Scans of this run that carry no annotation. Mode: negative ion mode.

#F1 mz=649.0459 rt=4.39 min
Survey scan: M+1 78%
above 20% of base peak at m/z 649.0463.
below 20% at m/z 60.9251, 60.9287, 87.9398, 213.0151, 224.8372, 296.1823, 347.0133, 367.0196, 387.0248, 395.3416, 435.0227, 521.0178, 580.0488, 629.0436.

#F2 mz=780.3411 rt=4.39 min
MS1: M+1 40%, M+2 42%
above 20% of base peak at m/z 60.6417, 217.3377, 453.1053, 780.3406.
below 20% at m/z 69.3198, 232.4915.

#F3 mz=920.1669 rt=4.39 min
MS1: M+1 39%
above 20% of base peak at m/z 120.9096, 213.9760, 526.9241, 824.7813, 920.1624.

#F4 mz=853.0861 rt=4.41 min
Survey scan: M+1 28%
above 20% of base peak at m/z 853.0935.
below 20% at m/z 86.0116, 97.0436, 170.1384, 170.1542, 213.0146, 301.7004, 330.2230, 351.3147, 427.1773, 502.1696.

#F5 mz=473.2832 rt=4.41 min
above 20% of base peak at m/z 215.8058, 473.2835.
below 20% at m/z 125.8723, 127.8695, 144.8704, 157.8616, 162.8929, 205.1606, 231.1106, 360.7893, 439.7204.

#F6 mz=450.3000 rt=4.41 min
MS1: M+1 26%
above 20% of base peak at m/z 78.9581, 140.0112, 196.0379, 253.2539, 450.2999.
below 20% at m/z 60.9257, 60.9288, 127.8700, 146.8682, 152.9953, 207.1653, 215.8121, 221.8414, 301.7099, 389.2481, 411.0065, 430.0019, 431.0132.

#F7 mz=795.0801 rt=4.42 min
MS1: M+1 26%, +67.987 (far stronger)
above 20% of base peak at m/z 78.9434, 213.0174, 213.0491, 216.9930, 217.0184, 277.2184, 278.2219, 524.0234, 795.0825.
below 20% at m/z 336.8943, 512.8465, 549.2733.

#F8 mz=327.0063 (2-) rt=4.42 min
above 20% of base peak at m/z 59.0128, 216.9953, 283.2436, 307.0007, 327.0059.
below 20% at m/z 60.6591, 108.0903, 116.9276, 121.1009, 133.1000, 135.1163, 147.1168, 153.4069, 163.1470, 229.1955, 249.1850, 286.9929, 301.6576.

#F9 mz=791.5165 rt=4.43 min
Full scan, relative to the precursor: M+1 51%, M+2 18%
above 20% of base peak at m/z 215.1603, 277.2178, 791.5163.
below 20% at m/z 96.9593, 277.1831, 430.8011, 513.2902, 574.9551.

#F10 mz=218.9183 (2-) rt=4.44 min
above 20% of base peak at m/z 160.8416, 174.9894, 198.9997, 215.1156.
below 20% at m/z 60.8951, 61.9873, 129.8672, 132.9894, 158.8920, 170.9871, 175.0369, 178.9921, 179.0095, 190.9920, 198.9816, 201.8348, 201.8798, 202.8873.

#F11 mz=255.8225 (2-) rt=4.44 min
above 20% of base peak at m/z 219.8455.
below 20% at m/z 217.8505, 218.1329.

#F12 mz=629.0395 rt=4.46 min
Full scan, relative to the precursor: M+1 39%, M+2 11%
above 20% of base peak at m/z 629.0396.
below 20% at m/z 84.9013, 347.0101, 376.0019, 501.0124, 609.0360.

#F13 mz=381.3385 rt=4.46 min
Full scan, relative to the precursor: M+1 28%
above 20% of base peak at m/z 381.3384.
below 20% at m/z 76.0535, 96.9594, 125.8722, 126.8801, 144.9214, 154.0530, 208.0756, 219.1005, 240.0633, 320.9944, 340.9873, 360.9983.

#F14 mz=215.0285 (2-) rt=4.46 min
above 20% of base peak at m/z 125.8724, 157.8626, 182.8596, 194.9881.
below 20% at m/z 116.9953, 122.8937, 126.8804, 128.9952, 129.7497, 153.1278, 159.0430, 166.9922, 171.1032, 186.8979, 186.9995, 195.0067, 197.1183, 219.1026.

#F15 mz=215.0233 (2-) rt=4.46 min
above 20% of base peak at m/z 125.8726, 157.8625, 182.8589, 194.9871.
below 20% at m/z 60.6074, 64.2046, 116.9947, 122.8935, 126.8804, 128.9945, 153.1283, 159.0417, 166.9921, 167.0108, 170.8704, 195.0064, 197.1184, 218.1078.

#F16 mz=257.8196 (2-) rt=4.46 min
above 20% of base peak at m/z 219.8455, 221.8425.
below 20% at m/z 218.0840, 257.8199.

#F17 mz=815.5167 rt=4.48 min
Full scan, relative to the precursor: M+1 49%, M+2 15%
above 20% of base peak at m/z 257.2286, 301.2176, 513.2889, 815.5170.
below 20% at m/z 59.0125, 60.9281, 113.1256, 180.1855, 203.1798, 274.2374, 292.2346, 701.4706.

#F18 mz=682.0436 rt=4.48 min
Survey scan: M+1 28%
above 20% of base peak at m/z 213.0148, 453.0338, 682.0433.
below 20% at m/z 60.9260, 60.9290, 65.9651, 143.0110, 229.0098, 239.0119, 306.9759, 346.6761, 452.0335, 650.0487.

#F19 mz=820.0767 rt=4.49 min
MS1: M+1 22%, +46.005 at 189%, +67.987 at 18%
above 20% of base peak at m/z 60.9242, 820.0721.
below 20% at m/z 306.9025, 702.0423.

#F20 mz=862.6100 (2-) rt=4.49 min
above 20% of base peak at m/z 60.5784, 62.9553, 105.7448, 112.7762, 169.9434, 213.0127, 218.9843, 271.6097, 379.3837, 465.2983, 546.1111.
below 20% at m/z 119.2270, 217.4962, 245.3304, 306.3959.

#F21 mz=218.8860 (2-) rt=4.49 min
above 20% of base peak at m/z 160.8414, 174.9896, 178.9922, 198.9825, 198.9997, 201.8347.
below 20% at m/z 51.4432, 60.5765, 129.8661, 132.9897, 166.8671, 170.9868, 175.0371, 184.8750, 190.9921, 201.8808, 202.8864, 234.4110.

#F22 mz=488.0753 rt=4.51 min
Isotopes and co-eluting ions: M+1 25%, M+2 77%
above 20% of base peak at m/z 160.8416, 488.0779.
below 20% at m/z 73.0399, 125.8728, 126.8808, 259.1071, 429.1072, 453.1056.

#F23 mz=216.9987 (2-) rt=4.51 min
above 20% of base peak at m/z 127.8696, 145.0260, 159.8595, 172.9923, 197.0032, 219.0343.
below 20% at m/z 60.5741, 61.9874, 68.9946, 80.9156, 125.8726, 128.8771, 133.0455, 140.8988, 146.0820, 176.9964, 184.8584, 196.9849.

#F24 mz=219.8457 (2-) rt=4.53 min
above 20% of base peak at m/z 219.8456.
below 20% at m/z 60.8680, 129.8669, 159.8935, 160.8417, 184.8763, 201.8345, 201.8793, 202.8870, 215.2059.

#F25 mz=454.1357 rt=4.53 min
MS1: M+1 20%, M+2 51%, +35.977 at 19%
above 20% of base peak at m/z 125.8725, 381.1067.
below 20% at m/z 60.9255, 126.8804, 141.8680, 155.8834, 157.8625, 159.8784, 162.8390, 168.8910, 215.7761, 215.8066, 301.7249, 454.1324.

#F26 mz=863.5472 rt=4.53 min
above 20% of base peak at m/z 213.0144, 216.0756, 216.1021.
below 20% at m/z 83.9795, 111.0399, 137.1075, 547.8102, 604.5628.

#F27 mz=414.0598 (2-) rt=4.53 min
above 20% of base peak at m/z 160.8416, 414.0651.
below 20% at m/z 216.0818, 379.0908.

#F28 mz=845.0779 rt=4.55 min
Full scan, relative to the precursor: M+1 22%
above 20% of base peak at m/z 845.0756.
below 20% at m/z 96.9832, 97.9120, 206.1124, 643.7032, 792.5112.

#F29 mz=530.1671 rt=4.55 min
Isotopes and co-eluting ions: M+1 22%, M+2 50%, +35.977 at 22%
above 20% of base peak at m/z 125.8726, 126.8800, 457.1375.
below 20% at m/z 60.9314, 62.0347, 83.0423, 127.8690, 128.8771, 141.8675, 153.1828, 155.8831, 157.8627, 159.8783, 162.8386, 168.8914, 197.8940, 366.3713.

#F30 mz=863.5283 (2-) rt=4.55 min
above 20% of base peak at m/z 118.9093, 167.9684, 213.0127, 218.9032, 218.9293, 367.0140, 435.0197, 580.0514, 588.6022, 650.0533, 939.9562, 1012.0861, 1636.0099.

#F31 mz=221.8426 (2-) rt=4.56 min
above 20% of base peak at m/z 162.8387, 221.8425.
below 20% at m/z 60.9256, 127.8700, 154.9913, 176.8364, 184.8757, 186.8729, 202.8881, 203.8318, 203.8748, 204.8840.

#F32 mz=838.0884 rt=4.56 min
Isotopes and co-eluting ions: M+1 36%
above 20% of base peak at m/z 60.9223, 60.9253, 301.7079, 702.2598, 838.0852.
below 20% at m/z 152.9689, 452.0678.

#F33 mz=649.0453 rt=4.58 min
above 20% of base peak at m/z 435.0228, 649.0460.
below 20% at m/z 123.9628, 213.0145, 298.7790, 347.0106, 367.0196, 387.0273, 434.0254, 521.0214, 541.0244, 580.0560, 629.0356.

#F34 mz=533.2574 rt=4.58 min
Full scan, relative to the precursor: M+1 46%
above 20% of base peak at m/z 127.8691, 460.1391, 474.2438, 489.2677.
below 20% at m/z 199.0211, 301.7013, 306.2667, 415.4776, 461.1298.

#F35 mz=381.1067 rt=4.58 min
above 20% of base peak at m/z 125.8725, 126.8803, 381.1032.
below 20% at m/z 96.9593, 128.8766, 154.0521, 157.8615, 208.0736, 240.0634, 255.2318, 340.9843, 360.9874.

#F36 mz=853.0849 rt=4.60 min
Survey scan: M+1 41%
above 20% of base peak at m/z 213.0143, 215.7960, 215.8223, 853.0883.
below 20% at m/z 335.1698, 463.2909, 627.9274.

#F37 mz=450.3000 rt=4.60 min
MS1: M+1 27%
above 20% of base peak at m/z 78.9581, 140.0111, 196.0380, 253.2540, 450.3000.
below 20% at m/z 102.9639, 122.0005, 123.8490, 146.8678, 152.9953, 162.8923, 164.8953, 389.2454, 411.0067, 431.0140.

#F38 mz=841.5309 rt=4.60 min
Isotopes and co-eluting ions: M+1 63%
above 20% of base peak at m/z 283.2444, 286.2586, 327.2339, 729.6010, 841.5305.

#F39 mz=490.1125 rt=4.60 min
above 20% of base peak at m/z 125.8725, 162.8387, 381.1063.
below 20% at m/z 126.8801, 127.8692, 128.8771, 141.8674, 155.8829, 157.8623, 160.8416, 168.8911, 352.6698, 431.1021, 450.0198, 454.1329, 475.2466.

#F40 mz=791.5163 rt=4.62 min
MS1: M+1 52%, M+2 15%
above 20% of base peak at m/z 215.1475, 277.2179, 791.5156.
below 20% at m/z 96.9590, 215.1740, 406.3071, 513.2908, 743.9633, 764.2782.

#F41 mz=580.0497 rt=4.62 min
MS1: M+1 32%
above 20% of base peak at m/z 580.0504.
below 20% at m/z 52.0266, 261.8201, 280.8911, 304.9934, 366.0405, 367.0359, 379.1116, 415.3346, 471.0353, 491.0484, 511.0538, 559.0385, 560.0450.

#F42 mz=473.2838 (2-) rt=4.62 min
above 20% of base peak at m/z 215.1222, 473.2837.
below 20% at m/z 50.9523, 60.8979, 117.7143, 121.6703, 125.8722, 149.0969, 157.8623, 161.6460, 205.1589, 218.5747, 219.8445, 285.3725, 301.7029, 311.2039, 372.9936, 429.1068.

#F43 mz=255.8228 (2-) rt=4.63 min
above 20% of base peak at m/z 219.8455.
below 20% at m/z 201.8349, 218.1335.

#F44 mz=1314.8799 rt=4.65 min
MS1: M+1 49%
above 20% of base peak at m/z 219.0909, 277.2175, 791.5147.
below 20% at m/z 154.8843, 277.1886, 513.2906, 599.5163.

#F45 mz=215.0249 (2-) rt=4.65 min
above 20% of base peak at m/z 125.8726, 157.8625, 166.9920, 182.8598, 194.9872.
below 20% at m/z 60.5734, 116.9952, 126.8799, 128.9948, 153.1275, 159.0420, 167.0080, 171.1028, 175.0004, 186.8965, 195.0063, 197.1184, 219.0888.

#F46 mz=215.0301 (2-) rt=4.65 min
above 20% of base peak at m/z 125.8725, 157.8628, 166.9922, 182.8594, 194.9873, 219.0883.
below 20% at m/z 60.5733, 65.6183, 116.9951, 124.2184, 126.8800, 128.9952, 153.1285, 159.0424, 167.0085, 171.1028, 195.0071, 197.1182.

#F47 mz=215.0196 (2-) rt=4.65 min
above 20% of base peak at m/z 125.8726, 157.8626, 166.9928, 182.8592, 194.9869.
below 20% at m/z 56.7055, 60.5728, 126.8802, 128.9947, 153.1277, 158.9254, 159.0420, 171.1021, 186.8976, 195.0064, 197.1187, 209.5151, 219.0708.

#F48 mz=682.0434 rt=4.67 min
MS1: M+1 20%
above 20% of base peak at m/z 213.0144, 453.0343, 682.0413.
below 20% at m/z 60.9259, 60.9297, 60.9329, 60.9359, 143.0105, 191.7805, 239.0110, 397.0424, 650.0519.

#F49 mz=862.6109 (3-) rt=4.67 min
above 20% of base peak at m/z 217.9940, 255.4391, 702.4974, 2072.0146, 2410.8066.

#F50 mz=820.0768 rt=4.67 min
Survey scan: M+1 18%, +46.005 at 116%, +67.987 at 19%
above 20% of base peak at m/z 60.9266, 702.4417, 820.0784.
below 20% at m/z 57.9016, 81.0577, 239.1302, 259.7778.

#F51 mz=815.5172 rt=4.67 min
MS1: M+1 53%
above 20% of base peak at m/z 168.9235, 301.2191, 328.1930, 513.2905, 544.6463, 815.5118.

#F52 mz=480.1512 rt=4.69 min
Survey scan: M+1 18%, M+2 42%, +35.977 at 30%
above 20% of base peak at m/z 125.8724, 283.2646, 407.1219.
below 20% at m/z 78.9581, 126.8804, 141.8673, 155.8826, 157.8627, 159.8787, 168.0429, 168.8909, 196.0375, 218.9818, 255.2342, 391.2618, 459.9945, 461.0029, 480.1500.

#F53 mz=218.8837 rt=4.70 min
above 20% of base peak at m/z 160.8418, 174.9894, 198.9818, 198.9993.
below 20% at m/z 102.9854, 106.8942, 129.8666, 132.9902, 135.0248, 154.9924, 170.9862, 175.0370, 178.9924, 179.0085, 190.9921, 201.8336, 201.8794.

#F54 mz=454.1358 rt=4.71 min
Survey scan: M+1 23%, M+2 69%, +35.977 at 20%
above 20% of base peak at m/z 125.8725, 381.1066.
below 20% at m/z 126.8803, 141.8675, 155.8831, 157.8626, 168.8914, 454.1370.

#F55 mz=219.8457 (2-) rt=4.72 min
above 20% of base peak at m/z 219.8456.
below 20% at m/z 125.8727, 129.8669, 160.8417, 166.8656, 184.8761, 201.8346, 201.8790, 202.8869, 216.9743.

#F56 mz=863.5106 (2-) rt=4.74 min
above 20% of base peak at m/z 122.8505, 221.9105, 270.8706, 435.0175, 622.8765, 650.0520, 682.0312, 701.4342, 1035.2587.

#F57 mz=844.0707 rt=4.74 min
above 20% of base peak at m/z 215.0186.
below 20% at m/z 60.9302, 214.9937, 242.1924, 277.2185, 327.2337, 397.3499, 492.6739, 537.3075, 694.1505.

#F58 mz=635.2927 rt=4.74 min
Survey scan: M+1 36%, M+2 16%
above 20% of base peak at m/z 78.9580, 635.2925.
below 20% at m/z 98.1109, 301.7057, 321.3775, 367.1687, 594.3894.

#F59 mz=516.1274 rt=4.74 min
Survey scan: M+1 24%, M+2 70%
above 20% of base peak at m/z 125.8725, 407.1220.
below 20% at m/z 53.9734, 85.0891, 126.8806, 141.8676, 155.8837, 157.8633, 160.8431, 162.8376, 168.8912, 480.1527.

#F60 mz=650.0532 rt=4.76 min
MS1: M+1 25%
above 20% of base peak at m/z 650.0503.
below 20% at m/z 162.8381, 213.0145, 329.0256, 367.0217, 435.0221, 436.0272, 437.0428.

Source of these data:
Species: Danio rerio
MS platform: Thermo Q Exactive HF-X Orbitrap
Sample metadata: material: muscle; genotype: tango2 mutant; time: 4 weeks; method: reversed phase C18, positive/negative switching, lipidomics; chromatography: Reversed phase; ACQUITY UPLC BEH C18 (100 x 2.1mm,1.7um)
Project: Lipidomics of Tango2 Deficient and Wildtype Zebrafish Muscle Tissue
